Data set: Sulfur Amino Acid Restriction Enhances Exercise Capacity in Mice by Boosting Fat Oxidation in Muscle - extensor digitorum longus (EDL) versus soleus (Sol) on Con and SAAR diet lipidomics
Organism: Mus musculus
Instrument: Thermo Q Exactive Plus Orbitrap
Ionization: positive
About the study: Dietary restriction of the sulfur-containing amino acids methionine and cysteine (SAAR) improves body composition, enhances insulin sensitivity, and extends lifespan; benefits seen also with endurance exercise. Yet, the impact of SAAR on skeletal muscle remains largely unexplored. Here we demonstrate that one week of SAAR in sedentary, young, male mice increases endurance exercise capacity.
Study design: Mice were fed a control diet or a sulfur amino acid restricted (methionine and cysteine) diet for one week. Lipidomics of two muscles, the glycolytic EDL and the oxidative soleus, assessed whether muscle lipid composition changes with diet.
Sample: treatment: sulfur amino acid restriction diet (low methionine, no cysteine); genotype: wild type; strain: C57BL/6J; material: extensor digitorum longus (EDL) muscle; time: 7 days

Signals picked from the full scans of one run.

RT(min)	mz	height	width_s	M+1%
15.86	495.440	4.6e5	8	-
15.86	684.640	3.5e5	10	-
15.89	740.619	1.1e6	8	-
15.89	572.524	8.3e5	11	42
15.89	282.279	6.1e5	13	-
15.89	702.320	6.1e5	14	30
15.89	454.367	3.8e5	6	-
15.89	684.576	3.4e5	11	-
15.89	537.487	3.4e5	11	-
15.89	679.469	3.2e5	7	-
15.89	539.446	2.8e5	14	-
15.91	828.649	1.1e6	11	51
15.91	849.599	1.1e6	8	56
15.91	568.566	8.7e5	15	48
15.91	944.754	7.5e5	15	53
15.91	593.514	6.7e5	10	-
15.91	827.617	5.2e5	8	62
15.91	664.671	5.1e5	13	36
15.91	624.519	4.8e5	11	43
15.91	779.443	4.6e5	18	-
15.91	866.663	4.3e5	17	-
15.91	639.496	3.7e5	7	-
15.91	934.734	3.2e5	27	61
15.91	910.733	2.8e5	27	58
15.91	919.742	2.8e5	11	-
15.93	781.592	1.7e6	17	-
15.93	652.672	1.3e6	13	53
15.93	337.273	1.3e6	15	21
15.93	692.618	1.2e6	11	47
15.93	638.572	6.9e5	10	43
15.93	666.686	6.0e5	14	47
15.93	802.571	4.9e5	24	40
15.93	666.600	3.9e5	11	-
15.93	791.690	3.5e5	11	-
15.93	834.712	2.8e5	8	-
15.96	789.684	2.4e6	11	-
15.96	575.503	1.9e6	14	41
15.96	710.592	1.1e6	28	54
15.96	638.655	8.0e5	13	34
15.96	493.497	5.2e5	28	41
15.96	838.629	4.7e5	13	48
15.96	940.781	3.8e5	13	-
15.96	748.585	3.7e5	11	-
15.96	848.653	3.5e5	8	-
15.96	780.632	3.5e5	10	-
15.96	786.252	3.2e5	7	-
15.96	814.284	2.8e5	6	68
15.96	714.587	2.8e5	15	-
15.96	823.247	2.7e5	6	-
15.98	480.513	1.0e6	8	42
15.98	839.699	4.0e5	15	85
15.98	694.706	3.0e5	10	-
16.00	806.647	1.2e6	13	46
16.00	677.469	9.0e5	11	55
16.00	689.511	8.6e5	10	62
16.00	507.441	7.1e5	10	36
16.00	782.606	5.8e5	24	45
16.00	766.654	4.2e5	13	52
16.00	766.633	4.2e5	10	-
16.00	833.709	4.1e5	15	-
16.00	479.482	4.0e5	22	-
16.00	510.524	3.1e5	29	-
16.03	826.571	1.1e6	14	53
16.03	774.316	5.5e5	113	-
16.03	734.738	5.1e5	13	49
16.03	762.623	4.3e5	14	51
16.03	634.649	2.7e5	11	-
16.05	598.540	1.3e6	11	37
16.05	665.511	1.1e6	11	36
16.05	792.670	9.9e5	13	49
16.05	339.289	8.7e5	22	22
16.05	742.634	5.8e5	8	54
16.05	643.529	5.1e5	10	48
16.05	688.587	3.9e5	7	-
16.05	804.816	3.4e5	14	56
16.05	445.367	3.2e5	22	-
16.07	641.511	1.5e6	14	45
16.07	823.665	1.3e6	15	37
16.07	718.634	9.9e5	10	49
16.07	501.430	6.4e5	10	-
16.07	664.587	4.6e5	13	-
16.10	774.600	1.4e6	13	54
16.10	842.662	1.1e6	22	54
16.10	756.589	1.0e6	18	48
16.10	830.605	8.3e5	11	58
16.10	601.519	8.0e5	14	39
16.10	619.529	6.0e5	13	44
16.10	650.535	6.0e5	17	45
16.10	564.498	4.3e5	8	-
16.10	722.750	3.4e5	10	52
16.10	792.780	3.0e5	24	-
16.10	645.654	2.8e5	8	-
16.10	966.795	2.8e5	22	69
16.12	649.660	1.9e6	14	49
16.12	429.372	1.6e6	22	25
16.12	827.699	1.2e6	14	38
16.12	736.765	7.0e5	13	55
16.12	670.337	5.9e5	201	-
16.14	836.657	1.5e6	10	55
16.14	796.665	1.1e6	13	50
16.14	523.436	6.8e5	10	32
16.14	750.781	3.5e5	13	71
16.14	828.587	2.7e5	11	-
16.17	742.619	8.7e5	13	50
16.17	647.669	4.4e5	11	-
16.17	628.493	4.3e5	8	-
16.17	734.774	3.1e5	11	-
16.19	806.605	1.6e6	14	55
16.19	664.696	1.3e6	11	58
16.19	939.848	1.2e6	14	72
16.19	947.910	9.6e5	14	66
16.19	552.571	8.6e5	13	36
16.19	739.703	3.9e5	41	-
16.19	747.575	3.4e5	8	-
16.19	710.571	3.3e5	10	-
16.19	382.346	3.2e5	8	-
16.21	700.607	4.3e5	18	-
16.21	800.616	3.6e5	14	63
16.21	672.556	3.4e5	8	-
16.21	691.527	2.9e5	10	-
16.21	711.380	2.9e5	10	-
16.24	576.571	1.6e6	11	51
16.24	520.472	1.6e6	8	40
16.24	768.733	1.5e6	15	51
16.24	642.603	1.1e6	10	33
16.24	786.681	9.0e5	11	38
16.24	656.619	8.4e5	10	40
16.24	698.254	8.0e5	10	55
16.24	658.596	7.9e5	108	-
16.24	624.556	6.1e5	14	42
16.24	607.470	6.0e5	10	41
16.24	743.677	5.8e5	42	-
16.24	906.848	4.4e5	10	74
16.24	727.682	4.4e5	15	-
16.24	691.610	3.4e5	7	-
16.24	728.702	3.0e5	34	-
16.24	628.587	2.9e5	10	-
16.24	630.547	2.7e5	8	-
16.26	761.589	1.2e6	14	38
16.26	742.588	9.8e5	10	54
16.26	714.686	6.4e5	15	45
16.26	728.572	5.6e5	10	40
16.26	868.678	4.7e5	15	64
16.26	776.653	4.6e5	15	68
16.26	597.427	4.2e5	8	-
16.26	714.659	3.1e5	141	-
16.28	770.749	1.9e6	14	55
16.28	788.639	6.0e5	13	68
16.28	691.484	5.2e5	8	48
16.28	728.640	5.0e5	11	-
16.28	600.519	4.9e5	14	-
16.28	813.701	3.4e5	10	-
16.28	285.242	3.0e5	15	-
16.31	593.467	2.3e6	10	39
16.31	507.513	1.1e6	14	34
16.31	537.535	7.4e5	140	-
16.31	524.540	7.0e5	20	38
16.31	386.341	6.6e5	11	27
16.31	820.663	6.6e5	11	60
16.31	566.551	4.3e5	11	-
16.31	680.571	4.2e5	8	-
16.31	768.634	4.0e5	11	59
16.31	508.415	3.8e5	8	-
16.31	494.529	3.1e5	7	-
16.31	846.729	3.0e5	35	-
16.33	798.681	2.2e6	11	55
16.33	848.615	4.0e5	10	-
16.33	830.663	3.7e5	14	48
16.35	486.394	2.0e6	8	31
16.35	738.624	9.3e5	13	48
16.35	490.389	8.8e5	108	-
16.35	684.612	6.4e5	109	-
16.35	936.750	3.9e5	52	61
16.35	547.472	3.8e5	13	-
16.35	965.864	3.6e5	17	84
16.35	780.670	3.4e5	21	-
16.35	946.770	3.1e5	39	-
16.38	640.587	2.5e6	10	40
16.38	676.551	7.8e5	11	40
16.38	682.635	7.2e5	8	52
16.38	897.267	5.4e5	8	56
16.38	802.668	5.4e5	11	48
16.38	633.485	4.7e5	10	-
16.38	491.409	4.6e5	11	-
16.38	873.266	3.5e5	7	-
16.38	874.632	3.3e5	10	49
16.38	874.267	3.3e5	7	-
16.38	761.678	3.2e5	41	-
16.40	787.605	4.7e5	22	-
16.40	735.437	4.6e5	14	35
16.40	777.467	3.2e5	8	-
16.40	754.655	2.9e5	13	-
16.40	764.761	2.7e5	36	-
16.42	732.590	4.0e5	13	52
16.42	602.587	3.1e5	15	-
16.42	822.681	3.1e5	27	54
16.42	620.560	2.7e5	13	-
16.45	782.650	1.2e6	14	61
16.45	620.597	1.1e6	13	39
16.45	564.498	1.1e6	13	35
16.45	521.529	1.0e6	22	32
16.45	538.555	7.9e5	25	34
16.45	648.629	5.7e5	11	49
16.45	964.909	3.4e5	236	-
16.45	791.707	2.8e5	82	-
16.45	892.723	2.8e5	27	-
16.47	596.597	1.5e6	11	41
16.47	627.451	1.0e6	10	44
16.47	385.273	9.8e5	11	-
16.47	841.714	8.7e5	15	55
16.47	702.648	5.6e5	67	-
16.47	264.268	5.1e5	22	-
16.47	587.456	3.6e5	8	-
16.47	667.643	3.5e5	15	-
16.47	634.576	2.9e5	13	-
16.47	647.501	2.7e5	7	-
16.49	491.392	2.9e5	131	-
16.49	927.796	2.9e5	8	-
16.52	628.602	1.2e6	11	51
16.52	758.605	9.9e5	13	46
16.52	792.628	6.8e5	10	57
16.52	685.363	3.3e5	7	-
16.52	668.596	3.2e5	10	-
16.54	764.639	1.6e6	15	51
16.54	720.650	1.2e6	13	56
16.54	666.639	6.7e5	14	-
16.54	818.664	4.3e5	13	55
16.54	640.623	3.0e5	14	-
16.54	849.671	2.8e5	29	-
16.56	807.475	1.8e6	13	46
16.56	643.527	1.5e6	13	41
16.56	691.527	1.1e6	10	52
16.56	768.650	8.5e5	10	51
16.56	621.545	5.4e5	13	51
16.56	714.603	4.9e5	8	-
16.56	938.766	4.4e5	22	67
16.56	669.546	3.2e5	10	-
16.56	779.593	3.1e5	27	-
16.56	594.545	2.9e5	10	-
16.59	603.535	1.7e6	11	41
16.59	600.556	1.2e6	11	42
16.59	694.718	1.0e6	13	50
16.59	730.352	9.8e5	13	35
16.59	608.597	8.8e5	10	44
16.59	666.602	8.6e5	14	-
16.59	808.666	8.4e5	13	53
16.59	722.629	5.9e5	14	44
16.59	848.696	5.9e5	17	57
16.59	668.561	5.1e5	11	-
16.59	708.650	3.6e5	14	-
16.59	565.519	3.3e5	15	-
16.59	590.587	3.1e5	7	-
16.59	784.677	2.9e5	29	-
16.61	680.703	1.8e6	13	49
16.61	666.687	1.0e6	15	43
16.61	734.629	8.1e5	21	49
16.61	702.568	7.0e5	10	50
16.61	708.611	5.0e5	32	49
16.61	918.739	4.2e5	25	70
16.61	756.592	3.9e5	11	-
16.61	692.703	3.6e5	10	-
16.61	856.679	2.9e5	14	-
16.61	569.410	2.8e5	6	-
16.63	667.527	2.1e6	10	46
16.63	744.650	1.7e6	11	52
16.63	341.305	1.6e6	11	23
16.63	645.545	1.1e6	10	42
16.63	690.603	9.8e5	10	47
16.63	718.634	3.5e5	7	-
16.63	819.721	3.5e5	10	-
16.63	680.582	3.3e5	8	-
16.63	558.430	2.7e5	7	-
16.65	794.685	2.2e6	11	49
16.65	644.561	1.5e6	11	38
16.65	947.911	1.4e6	13	59
16.65	712.587	7.1e5	10	57
16.65	387.289	4.6e5	11	-
16.65	732.649	4.2e5	10	-
16.65	788.750	3.9e5	52	-
16.65	632.634	3.2e5	10	-
16.65	911.802	3.1e5	10	-
16.65	736.752	3.0e5	8	-
16.65	839.696	3.0e5	11	-
16.65	361.273	2.8e5	8	-
16.65	726.624	2.7e5	7	-
16.68	595.650	9.0e5	10	39
16.68	567.477	5.1e5	10	46
16.68	581.634	4.6e5	8	-
16.68	462.430	4.1e5	8	-
16.68	637.623	3.5e5	74	-
16.68	609.665	3.3e5	7	-
16.68	945.758	3.2e5	22	-
16.68	484.378	3.0e5	7	-
16.68	650.645	2.9e5	15	-
16.70	790.655	1.9e6	13	51
16.70	831.709	1.3e6	11	31
16.70	719.516	1.1e6	11	53
16.70	776.784	4.3e5	13	60
16.70	853.692	3.6e5	13	-
16.70	826.611	3.5e5	8	-
16.70	838.713	3.2e5	10	-
16.70	567.535	2.9e5	24	-
16.72	806.620	1.8e6	11	48
16.72	896.689	1.4e6	8	58
16.72	809.585	1.3e6	11	42
16.72	820.636	1.2e6	11	58
16.72	626.572	1.2e6	11	40
16.72	910.705	7.7e5	10	65
16.72	772.274	7.0e5	8	63
16.72	882.673	5.5e5	8	50
16.72	926.699	4.6e5	8	51
16.72	836.631	4.4e5	11	-
16.72	616.602	3.5e5	15	-
16.72	846.862	3.4e5	13	81
16.72	693.543	3.3e5	7	-
16.72	508.517	3.2e5	8	-
16.72	571.354	3.2e5	8	-
16.72	676.696	3.0e5	14	-
16.75	829.715	2.5e6	13	-
16.75	669.334	2.0e6	205	-
16.75	634.613	1.0e6	15	49
16.75	944.754	4.5e5	22	-
16.75	984.906	3.9e5	10	68
16.75	964.781	3.8e5	28	63
16.75	808.580	3.8e5	34	-
16.75	265.252	3.3e5	208	-
16.75	523.508	3.3e5	28	-
16.75	525.524	2.9e5	7	-
16.77	468.111	9.0e5	11	25
16.77	894.739	7.5e5	18	60
16.77	689.201	6.2e5	11	49
16.77	971.286	5.3e5	7	80
16.77	962.322	4.8e5	8	87
16.77	784.313	3.4e5	11	-
16.77	947.285	2.8e5	7	-
16.77	752.640	2.7e5	13	-
16.79	842.707	1.4e6	11	50
16.79	748.645	7.2e5	11	57
16.79	760.645	5.5e5	11	50
16.79	642.509	5.4e5	11	41
16.79	802.632	5.0e5	13	50
16.79	864.690	4.2e5	10	-
16.79	934.734	3.7e5	22	62
16.79	283.263	2.9e5	202	-
16.82	874.713	8.4e5	17	61
16.82	824.697	7.9e5	14	54
16.82	610.613	3.7e5	22	-
16.82	734.811	2.8e5	54	-
16.82	706.597	2.7e5	8	-
16.84	740.640	1.1e6	11	42
16.84	828.650	7.2e5	25	61
16.86	706.742	1.1e6	11	52
16.86	815.716	1.0e6	10	45
16.86	529.461	8.4e5	10	35
16.86	540.535	4.7e5	25	-
16.86	912.708	4.1e5	11	61
16.86	837.698	3.9e5	10	-
16.86	776.822	3.4e5	10	63
16.86	669.543	3.3e5	10	-
16.86	652.588	3.0e5	10	-
16.89	870.694	2.2e6	22	57
16.89	255.210	9.8e5	15	-
16.89	644.595	8.7e5	8	47
16.89	570.545	6.9e5	11	34
16.89	555.535	6.6e5	8	-
16.89	714.686	6.1e5	15	53
16.89	784.763	5.7e5	10	62
16.89	723.734	3.9e5	8	-
16.89	575.501	3.6e5	8	-
16.89	656.525	3.5e5	15	-
16.89	798.781	3.3e5	11	61
16.89	778.655	3.3e5	11	-
16.89	553.519	3.0e5	11	-
16.89	698.666	2.7e5	24	-
16.91	341.305	1.9e6	13	24
16.91	709.717	9.8e5	10	46
16.91	642.603	6.8e5	10	45
16.91	784.664	6.0e5	11	66
16.91	960.750	4.8e5	22	57
16.91	695.702	4.7e5	10	51
16.91	537.524	3.9e5	11	-
16.91	684.649	3.5e5	14	-
16.91	572.447	3.4e5	56	-
16.91	896.710	2.9e5	14	52
16.93	619.527	1.4e6	11	44
16.93	920.755	1.3e6	22	53
16.93	721.717	1.3e6	11	50
16.93	597.545	7.8e5	10	34
16.93	264.268	6.3e5	10	-
16.93	666.567	5.0e5	17	46
16.93	690.566	4.2e5	14	-
16.93	594.582	2.9e5	8	-
16.93	739.412	2.7e5	14	-
16.96	850.712	2.2e6	15	59
16.96	766.655	1.9e6	13	52
16.96	735.733	1.7e6	10	47
16.96	670.611	1.5e6	10	41
16.96	858.694	1.3e6	13	50
16.96	535.545	1.2e6	18	36
16.96	696.650	1.1e6	13	36
